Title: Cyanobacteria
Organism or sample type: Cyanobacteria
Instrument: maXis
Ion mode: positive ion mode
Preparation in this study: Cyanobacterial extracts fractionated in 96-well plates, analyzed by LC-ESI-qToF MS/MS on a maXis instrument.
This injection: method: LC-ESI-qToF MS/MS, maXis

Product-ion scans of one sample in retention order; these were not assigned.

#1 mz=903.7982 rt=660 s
idx|m/z (Th)|rel. int.
1|158.962|13
2|226.950|100
3|294.940|16
4|362.920|40
5|430.913|27
6|432.920|12
7|482.529|40
8|483.527|19
9|634.877|13
10|702.857|19

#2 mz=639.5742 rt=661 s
idx|m/z (Th)|rel. int.
1|136.016|52
2|147.117|62
3|200.951|63
4|226.954|100
5|232.901|54
6|255.242|53
7|310.306|53
8|569.318|90
9|634.874|55
10|637.352|74

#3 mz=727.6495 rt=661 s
idx|m/z (Th)|rel. int.
1|226.945|100
2|256.273|52
3|320.858|86
4|428.241|54
5|659.254|63
6|660.807|54
7|685.438|77
8|686.431|80
9|687.442|56
10|725.401|57

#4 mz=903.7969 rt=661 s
idx|m/z (Th)|rel. int.
1|226.951|100
2|362.929|19
3|420.886|11
4|430.919|13
5|431.029|11
6|444.215|11
7|482.527|33
8|634.874|21
9|702.868|21
10|770.850|16

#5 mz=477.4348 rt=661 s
idx|m/z (Th)|rel. int.
1|197.972|55
2|227.173|48
3|242.286|48
4|246.875|58
5|256.262|100
6|275.169|52
7|434.992|55
8|441.299|82
9|475.307|65
10|475.512|64

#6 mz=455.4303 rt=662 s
idx|m/z (Th)|rel. int.
1|184.889|63
2|281.033|70
3|317.207|63
4|318.879|68
5|320.982|60
6|329.183|63
7|413.009|70
8|452.380|74
9|453.301|100
10|453.797|70

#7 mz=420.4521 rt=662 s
idx|m/z (Th)|rel. int.
1|127.146|84
2|149.022|100
3|150.030|40
4|216.921|52
5|294.171|51
6|297.340|45
7|350.189|93
8|351.158|46
9|377.263|50
10|416.128|45

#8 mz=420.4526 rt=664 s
idx|m/z (Th)|rel. int.
1|112.050|55
2|149.023|100
3|168.043|51
4|216.918|57
5|294.177|60
6|296.326|79
7|332.863|56
8|360.321|85
9|378.372|57
10|418.251|51

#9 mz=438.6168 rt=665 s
idx|m/z (Th)|rel. int.
1|203.054|59
2|214.253|100
3|221.137|59
4|242.284|68
5|243.283|57
6|266.170|54
7|301.169|56
8|302.178|51
9|357.143|54
10|393.202|57

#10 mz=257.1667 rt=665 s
idx|m/z (Th)|rel. int.
1|133.082|80
2|178.128|82
3|188.067|100
4|218.947|67
5|254.158|65
6|255.130|84
7|255.152|65

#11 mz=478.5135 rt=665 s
idx|m/z (Th)|rel. int.
1|149.022|65
2|228.234|41
3|254.284|46
4|256.263|100
5|258.276|44
6|275.165|42
7|393.932|32
8|434.330|37
9|441.304|46
10|475.301|46

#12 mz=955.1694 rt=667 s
idx|m/z (Th)|rel. int.
1|158.960|9
2|226.950|23
3|243.944|9
4|275.007|6
5|294.935|6
6|430.925|7
7|480.515|6
8|522.596|100
9|523.603|51
10|524.607|12

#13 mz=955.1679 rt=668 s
idx|m/z (Th)|rel. int.
1|164.942|5
2|226.955|8
3|265.961|6
4|362.929|11
5|421.231|5
6|480.512|8
7|481.520|7
8|522.596|100
9|523.599|52
10|525.612|8

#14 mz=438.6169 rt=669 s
idx|m/z (Th)|rel. int.
1|190.114|83
2|203.130|73
3|270.158|66
4|315.158|76
5|320.870|80
6|371.162|100
7|402.249|89
8|409.162|71
9|421.215|81
10|437.090|67

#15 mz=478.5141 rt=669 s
idx|m/z (Th)|rel. int.
1|149.021|27
2|158.963|36
3|209.040|25
4|228.231|35
5|254.285|100
6|256.261|83
7|397.169|32
8|434.313|25
9|441.296|67
10|475.271|25

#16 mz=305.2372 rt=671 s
idx|m/z (Th)|rel. int.
1|162.904|49
2|237.115|46
3|303.105|61
4|303.137|100

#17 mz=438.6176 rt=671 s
idx|m/z (Th)|rel. int.
1|135.004|72
2|177.118|75
3|214.255|100
4|321.876|78
5|371.226|87
6|389.149|65
7|406.217|71
8|425.493|65
9|436.227|75
10|436.344|72

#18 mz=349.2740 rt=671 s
idx|m/z (Th)|rel. int.
1|213.038|60
2|217.108|84
3|254.098|64
4|347.136|48
5|347.167|65
6|347.254|100

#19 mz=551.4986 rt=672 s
idx|m/z (Th)|rel. int.
1|142.939|36
2|340.354|100
3|380.223|47
4|479.549|36
5|481.262|90
6|491.222|38
7|503.272|53
8|522.555|38
9|548.679|34
10|549.479|51

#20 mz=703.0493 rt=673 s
idx|m/z (Th)|rel. int.
1|158.965|13
2|197.973|9
3|226.951|100
4|265.961|9
5|362.923|31
6|430.914|69
7|431.918|11
8|498.902|14
9|566.886|12
10|701.402|13

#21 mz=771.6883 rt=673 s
idx|m/z (Th)|rel. int.
1|121.112|13
2|158.963|32
3|226.949|100
4|227.952|20
5|339.256|20
6|362.928|34
7|430.911|32
8|498.895|29
9|566.895|31
10|634.876|16

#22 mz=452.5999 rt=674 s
idx|m/z (Th)|rel. int.
1|184.885|61
2|200.203|61
3|227.946|54
4|228.228|100
5|249.922|59
6|301.141|59
7|325.871|57
8|408.369|57
9|420.251|61
10|449.212|70

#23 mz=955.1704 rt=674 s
idx|m/z (Th)|rel. int.
1|226.952|14
2|284.963|11
3|296.995|9
4|430.906|14
5|500.294|10
6|522.595|100
7|522.771|11
8|523.605|54
9|524.602|12
10|536.618|13

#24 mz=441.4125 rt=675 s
idx|m/z (Th)|rel. int.
1|253.869|11
2|270.975|13
3|304.989|12
4|339.355|13
5|374.221|14
6|400.195|12
7|438.231|16
8|438.503|100
9|439.242|11
10|439.506|94

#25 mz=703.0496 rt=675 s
idx|m/z (Th)|rel. int.
1|129.983|14
2|158.964|39
3|226.952|52
4|265.963|16
5|362.924|18
6|430.912|100
7|498.902|22
8|499.910|17
9|566.899|17
10|701.389|23

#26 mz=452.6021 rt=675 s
idx|m/z (Th)|rel. int.
1|95.085|70
2|102.107|62
3|184.891|62
4|228.244|67
5|252.881|63
6|284.299|63
7|332.227|74
8|413.270|100
9|419.246|83
10|450.236|65

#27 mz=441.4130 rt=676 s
idx|m/z (Th)|rel. int.
1|238.121|13
2|271.058|13
3|275.115|14
4|371.157|13
5|438.241|21
6|438.506|100
7|439.238|28
8|439.288|20
9|439.505|58
10|439.762|14

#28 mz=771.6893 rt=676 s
idx|m/z (Th)|rel. int.
1|158.967|29
2|226.952|100
3|227.959|16
4|265.958|15
5|362.927|23
6|430.912|24
7|498.901|43
8|498.956|15
9|566.892|26
10|634.880|31

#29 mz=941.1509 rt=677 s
idx|m/z (Th)|rel. int.
1|158.965|17
2|226.954|38
3|265.960|17
4|362.925|15
5|430.912|15
6|498.909|13
7|509.586|13
8|522.596|100
9|523.600|39
10|524.606|12

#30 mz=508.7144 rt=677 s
idx|m/z (Th)|rel. int.
1|129.995|30
2|243.113|42
3|256.297|44
4|270.310|67
5|286.310|46
6|354.981|32
7|438.250|30
8|441.298|100
9|477.299|31
10|506.566|50

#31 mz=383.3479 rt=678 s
idx|m/z (Th)|rel. int.
1|189.073|13
2|217.105|11
3|231.119|17
4|315.206|15
5|342.221|100
6|343.222|32
7|344.221|48
8|345.223|12
9|381.195|10
10|381.288|13

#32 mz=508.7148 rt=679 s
idx|m/z (Th)|rel. int.
1|142.935|40
2|226.955|42
3|282.311|43
4|283.267|35
5|334.803|33
6|439.150|33
7|441.292|100
8|469.326|77
9|470.330|72
10|505.343|36

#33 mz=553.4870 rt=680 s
idx|m/z (Th)|rel. int.
1|226.946|6
2|441.218|8
3|492.548|7
4|497.279|100
5|498.281|35
6|499.288|12
7|550.622|10
8|551.351|65
9|551.589|6
10|551.827|11

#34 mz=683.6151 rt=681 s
idx|m/z (Th)|rel. int.
1|150.129|80
2|151.130|63
3|226.950|94
4|265.964|100
5|304.170|62
6|419.249|62
7|430.914|80
8|463.297|80
9|484.279|71
10|524.274|62

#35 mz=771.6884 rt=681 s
idx|m/z (Th)|rel. int.
1|158.964|27
2|226.953|100
3|294.938|16
4|362.928|35
5|430.911|29
6|431.918|15
7|498.902|30
8|499.906|15
9|566.893|22
10|769.458|25

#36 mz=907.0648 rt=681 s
idx|m/z (Th)|rel. int.
1|158.964|21
2|226.950|100
3|362.927|35
4|430.916|23
5|480.555|19
6|498.909|19
7|634.878|16
8|770.847|34
9|903.558|19
10|904.596|20

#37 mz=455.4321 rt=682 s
idx|m/z (Th)|rel. int.
1|99.122|12
2|228.233|11
3|389.174|14
4|406.723|11
5|409.202|11
6|420.399|11
7|452.482|92
8|453.294|26
9|453.485|100
10|453.826|21

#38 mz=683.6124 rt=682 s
idx|m/z (Th)|rel. int.
1|192.036|41
2|226.950|51
3|228.037|42
4|270.983|41
5|361.288|46
6|412.215|43
7|439.279|44
8|619.446|50
9|620.394|100
10|681.416|62

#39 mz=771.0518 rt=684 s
idx|m/z (Th)|rel. int.
1|122.100|26
2|158.964|22
3|226.950|100
4|265.967|16
5|362.924|46
6|430.914|25
7|498.901|35
8|634.878|46
9|636.430|18
10|767.544|13

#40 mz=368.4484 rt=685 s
idx|m/z (Th)|rel. int.
1|261.973|4
2|282.316|100
3|283.319|19
4|308.330|9
5|320.859|4
6|324.328|7
7|326.341|60
8|327.343|25
9|328.350|5
10|366.369|5

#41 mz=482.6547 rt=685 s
idx|m/z (Th)|rel. int.
1|231.254|8
2|254.285|20
3|256.270|13
4|258.274|11
5|282.314|10
6|301.318|8
7|441.293|30
8|442.301|13
9|464.526|16
10|480.546|100

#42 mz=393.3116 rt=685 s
idx|m/z (Th)|rel. int.
1|90.975|27
2|153.094|30
3|158.963|16
4|158.999|22
5|226.953|100
6|227.956|26
7|263.747|25
8|305.157|25
9|353.172|27
10|391.232|18

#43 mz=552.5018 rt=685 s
idx|m/z (Th)|rel. int.
1|197.977|27
2|203.068|26
3|226.954|26
4|230.927|26
5|340.356|34
6|358.977|28
7|506.544|26
8|508.543|68
9|534.560|25
10|550.630|100

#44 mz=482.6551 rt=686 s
idx|m/z (Th)|rel. int.
1|230.241|12
2|254.284|33
3|258.280|11
4|282.310|10
5|441.297|44
6|442.299|24
7|443.310|13
8|464.519|12
9|465.520|9
10|480.548|100

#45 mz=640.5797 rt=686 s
idx|m/z (Th)|rel. int.
1|204.958|69
2|226.955|89
3|332.927|78
4|362.188|70
5|515.893|68
6|569.299|89
7|574.340|84
8|637.318|83
9|637.424|100
10|638.359|100

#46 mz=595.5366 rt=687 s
idx|m/z (Th)|rel. int.
1|219.012|28
2|226.954|55
3|294.945|30
4|323.233|30
5|362.924|69
6|525.296|100
7|526.298|41
8|538.645|29
9|559.541|27
10|592.635|50

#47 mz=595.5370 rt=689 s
idx|m/z (Th)|rel. int.
1|146.066|42
2|164.919|100
3|226.953|92
4|243.130|42
5|296.998|49
6|375.208|42
7|441.315|44
8|525.288|98
9|526.034|46
10|593.513|49

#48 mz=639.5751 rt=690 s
idx|m/z (Th)|rel. int.
1|142.059|20
2|158.967|20
3|226.952|32
4|265.958|30
5|364.091|22
6|431.915|23
7|553.304|21
8|569.312|84
9|636.419|100
10|637.424|49

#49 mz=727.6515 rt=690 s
idx|m/z (Th)|rel. int.
1|226.950|47
2|252.874|39
3|265.959|31
4|283.156|32
5|366.723|34
6|430.918|39
7|624.395|31
8|685.432|100
9|724.512|27
10|725.423|29

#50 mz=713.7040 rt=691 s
idx|m/z (Th)|rel. int.
1|169.079|27
2|178.120|23
3|218.921|28
4|226.949|48
5|310.168|24
6|401.937|23
7|611.417|27
8|672.407|24
9|682.100|24
10|711.426|100

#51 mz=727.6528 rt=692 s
idx|m/z (Th)|rel. int.
1|158.963|20
2|226.949|41
3|274.175|17
4|367.329|19
5|435.275|17
6|657.329|19
7|657.370|23
8|685.434|100
9|686.436|24
10|723.458|18

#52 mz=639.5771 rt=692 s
idx|m/z (Th)|rel. int.
1|158.966|16
2|226.952|16
3|283.261|27
4|291.187|17
5|469.928|27
6|569.322|33
7|575.404|17
8|607.836|16
9|636.423|100
10|637.425|53

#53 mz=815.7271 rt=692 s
idx|m/z (Th)|rel. int.
1|226.953|84
2|270.969|90
3|273.069|63
4|320.869|85
5|362.919|71
6|401.949|77
7|430.912|92
8|498.908|75
9|566.887|77
10|813.479|100

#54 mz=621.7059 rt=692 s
idx|m/z (Th)|rel. int.
1|105.857|17
2|226.953|21
3|264.275|16
4|352.893|22
5|457.354|17
6|482.306|17
7|522.598|24
8|532.809|16
9|542.298|18
10|619.437|100

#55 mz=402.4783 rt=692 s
idx|m/z (Th)|rel. int.
1|119.082|51
2|133.087|39
3|150.091|100
4|184.888|32
5|265.962|60
6|285.844|32
7|328.206|38
8|399.306|56
9|400.207|54
10|400.279|63

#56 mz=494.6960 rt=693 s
idx|m/z (Th)|rel. int.
1|158.960|29
2|226.952|100
3|240.266|22
4|243.287|22
5|270.310|23
6|362.923|19
7|455.312|97
8|456.313|20
9|463.271|23
10|492.547|24

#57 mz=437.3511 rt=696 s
idx|m/z (Th)|rel. int.
1|228.205|80
2|236.989|82
3|240.235|91
4|242.282|91
5|243.124|100
6|284.297|91
7|291.236|93
8|320.855|87
9|376.198|96
10|395.366|73

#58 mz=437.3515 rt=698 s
idx|m/z (Th)|rel. int.
1|149.024|72
2|172.116|54
3|195.119|60
4|214.266|75
5|268.299|53
6|386.991|56
7|434.249|64
8|434.282|64
9|435.212|100
10|435.284|60

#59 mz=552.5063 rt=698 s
idx|m/z (Th)|rel. int.
1|107.967|16
2|254.284|23
3|481.264|25
4|493.578|17
5|508.543|88
6|509.543|53
7|510.547|23
8|549.302|17
9|550.626|100
10|552.508|23

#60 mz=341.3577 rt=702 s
idx|m/z (Th)|rel. int.
1|107.963|33
2|235.114|39
3|239.135|31
4|323.170|32
5|327.200|77
6|339.138|32
7|339.195|38
8|339.249|100
9|339.343|37
10|341.353|74
